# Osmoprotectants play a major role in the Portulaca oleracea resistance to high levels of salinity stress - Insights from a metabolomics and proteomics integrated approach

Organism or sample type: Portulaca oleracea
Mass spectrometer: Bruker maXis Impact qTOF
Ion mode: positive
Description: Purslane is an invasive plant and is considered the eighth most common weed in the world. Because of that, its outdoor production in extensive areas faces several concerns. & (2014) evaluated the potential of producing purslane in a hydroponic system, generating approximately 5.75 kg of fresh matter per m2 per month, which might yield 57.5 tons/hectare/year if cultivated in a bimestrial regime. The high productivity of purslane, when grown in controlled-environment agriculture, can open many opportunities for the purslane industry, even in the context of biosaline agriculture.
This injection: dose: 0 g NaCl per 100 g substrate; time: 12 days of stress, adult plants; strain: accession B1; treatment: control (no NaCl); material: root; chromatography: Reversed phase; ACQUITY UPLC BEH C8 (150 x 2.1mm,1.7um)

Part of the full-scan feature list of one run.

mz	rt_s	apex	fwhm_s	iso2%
503.4	316	1.0e4	11	-
622.0	316	3.3e3	54	-
371.3	316	2.7e3	6	-
495.4	317	5.3e3	10	14
473.4	317	1.0e4	9	10
517.4	318	4.2e3	10	-
338.3	318	3.0e3	4	-
294.9	320	3.4e3	5	-
323.1	321	2.6e3	2	-
631.5	321	1.0e4	10	22
615.5	322	9.1e3	11	-
610.5	322	7.5e3	10	20
371.3	322	2.5e3	4	-
294.9	323	3.1e3	6	-
323.1	324	3.0e3	5	-
397.4	325	5.6e3	6	-
305.1	328	6.5e3	150	-
569.4	328	5.4e3	831	-
397.4	329	6.1e3	2	-
547.4	330	6.9e3	193	-
294.9	330	3.3e3	5	-
762.6	331	1.8e4	6	-
371.3	331	2.7e3	11	-
762.6	335	1.4e4	7	-
323.1	336	2.9e3	7	-
294.9	336	2.8e3	4	-
413.4	336	9.6e3	11	-
307.2	341	2.7e3	8	-
371.3	341	2.5e3	5	-
294.9	342	2.9e3	6	-
323.1	342	2.9e3	4	-
586.4	344	3.3e3	271	-
922.0	344	3.6e3	164	-
294.9	345	3.3e3	9	-
762.6	346	9.6e3	2	-
323.1	346	2.9e3	2	-
371.3	347	2.7e3	5	-
762.6	351	7.5e3	5	-
294.9	353	3.0e3	3	-
585.4	355	7.2e3	120	-
762.6	357	7.2e3	3	-
622.0	361	3.5e3	169	-
371.3	361	2.9e3	6	-
762.6	365	5.3e3	4	-
323.1	365	3.0e3	3	-
371.3	367	3.0e3	11	-
294.9	367	2.9e3	4	-
762.6	369	4.6e3	2	-
294.9	371	2.9e3	6	-
790.6	372	2.7e3	18	-
323.1	375	2.6e3	3	-
323.1	376	2.6e3	1	-
323.1	378	2.8e3	2	-
762.6	378	4.1e3	6	-
294.9	380	2.8e3	2	-
307.2	381	2.6e3	16	-
294.9	383	3.1e3	6	-
762.6	385	3.9e3	6	-
762.6	387	3.4e3	10	-
323.1	390	2.6e3	12	-
453.8	391	4.3e3	3	-
471.8	392	5.6e3	3	-
489.8	392	3.1e3	2	-
307.2	396	2.6e3	7	-
323.1	396	3.2e3	7	-
762.6	398	2.9e3	13	-
501.4	399	4.9e3	11	-
531.4	399	4.7e3	10	-
546.5	399	2.8e3	12	-
371.3	400	2.8e3	2	-
294.9	400	2.9e3	10	-
545.5	401	5.3e3	14	-
523.4	401	2.5e3	11	-
288.9	402	3.7e3	484	-
307.1	402	2.7e3	2	-
371.3	404	2.9e3	5	-
307.2	406	2.6e3	4	-
323.1	407	2.7e3	6	-
323.1	411	2.6e3	4	-
323.1	413	3.8e3	4	-
371.3	414	2.6e3	3	-
371.3	419	2.7e3	8	-
305.1	420	6.6e3	140	-
294.9	422	2.7e3	4	-
323.1	425	2.6e3	2	-
371.3	426	3.2e3	10	-
294.9	428	3.4e3	6	-
323.1	430	2.9e3	5	-
294.9	431	3.2e3	5	-
294.9	435	2.9e3	7	-
323.1	435	2.7e3	4	-
371.3	446	2.7e3	14	-
294.9	447	2.7e3	2	-
294.9	449	3.2e3	3	-
323.1	455	2.7e3	3	-
371.3	456	2.7e3	6	-
585.4	458	6.3e3	84	-
323.1	459	2.6e3	3	-
294.9	460	3.3e3	11	-
323.1	463	2.6e3	4	-
371.3	463	2.8e3	6	-
295.0	468	2.9e3	6	-
307.2	468	2.6e3	7	-
371.3	475	2.8e3	9	-
323.1	476	2.7e3	3	-
371.3	479	2.6e3	2	-
489.8	481	2.9e3	5	-
294.9	485	3.2e3	5	-
323.1	486	2.9e3	6	-
922.0	489	3.4e3	33	-
371.3	489	2.7e3	2	-
323.1	490	2.8e3	3	-
371.3	491	3.2e3	9	-
294.9	492	3.0e3	6	-
595.5	494	3.0e3	14	-
294.9	495	2.9e3	5	-
573.5	496	6.5e3	12	18
559.5	496	3.0e3	14	-
489.8	499	2.6e3	2	-
323.1	500	2.9e3	2	-
529.5	500	2.9e3	13	-
323.1	502	2.6e3	3	-
294.9	502	2.7e3	5	-
585.4	503	5.4e3	11	-
371.3	503	3.0e3	5	-
323.1	504	2.8e3	3	-
294.9	505	2.8e3	3	-
371.3	506	3.0e3	2	-
323.1	507	3.0e3	7	-
294.9	509	3.0e3	3	-
294.9	511	3.0e3	3	-
922.0	512	3.1e3	6	-
585.4	513	5.8e3	7	-
922.0	517	2.6e3	3	-
323.1	518	3.4e3	7	-
294.9	520	3.5e3	17	-
323.1	525	3.2e3	4	-
323.1	527	3.2e3	2	-
922.0	529	3.1e3	32	-
371.3	531	2.9e3	7	-
294.9	535	3.4e3	10	-
289.2	536	2.5e3	79	-
307.2	538	2.8e3	4	-
371.3	538	2.6e3	3	-
371.3	541	2.8e3	2	-
585.4	541	6.0e3	37	-
323.1	544	3.4e3	4	-
294.9	548	2.6e3	2	-
323.1	549	2.9e3	7	-
371.3	552	2.9e3	6	-
371.3	556	2.6e3	3	-
922.0	558	3.4e3	6	-
323.1	559	3.1e3	7	-
294.9	560	2.7e3	3	-
323.1	562	3.2e3	2	-
323.1	564	2.9e3	2	-
371.3	565	3.0e3	16	-
323.1	567	3.1e3	5	-
294.9	570	3.1e3	10	-
622.0	573	3.0e3	67	-
323.1	574	2.9e3	3	-
294.9	577	2.8e3	10	-
323.1	577	2.8e3	3	-
371.3	577	3.0e3	10	-
547.4	583	6.7e3	186	-
323.1	584	2.7e3	4	-
585.4	585	5.7e3	44	-
294.9	588	2.7e3	6	-
622.0	589	2.8e3	37	-
305.1	590	6.3e3	91	-
323.1	592	3.9e3	9	-
294.9	600	3.0e3	4	-
601.5	601	3.7e3	16	23
371.3	603	2.9e3	2	-
371.3	605	3.4e3	6	-
323.1	606	3.3e3	3	-
323.1	609	3.2e3	7	-
307.2	609	2.6e3	5	-
371.3	613	3.3e3	12	-
294.9	615	2.8e3	7	-
323.1	616	3.0e3	6	-
295.0	616	2.7e3	7	-
371.2	622	2.9e3	4	-
585.4	624	5.6e3	46	-
323.1	624	3.3e3	5	-
307.2	625	2.8e3	9	-
471.8	627	6.2e3	2	-
489.8	627	3.5e3	2	-
323.1	630	3.0e3	11	-
294.9	632	2.7e3	7	-
371.3	635	2.7e3	5	-
713.6	636	4.7e3	71	-
294.9	639	2.9e3	12	-
323.1	643	2.8e3	3	-
371.3	645	3.3e3	2	-
371.3	646	3.1e3	3	-
714.6	648	2.9e3	69	-
294.9	650	2.8e3	3	-
371.3	651	2.8e3	3	-
294.9	654	3.2e3	2	-
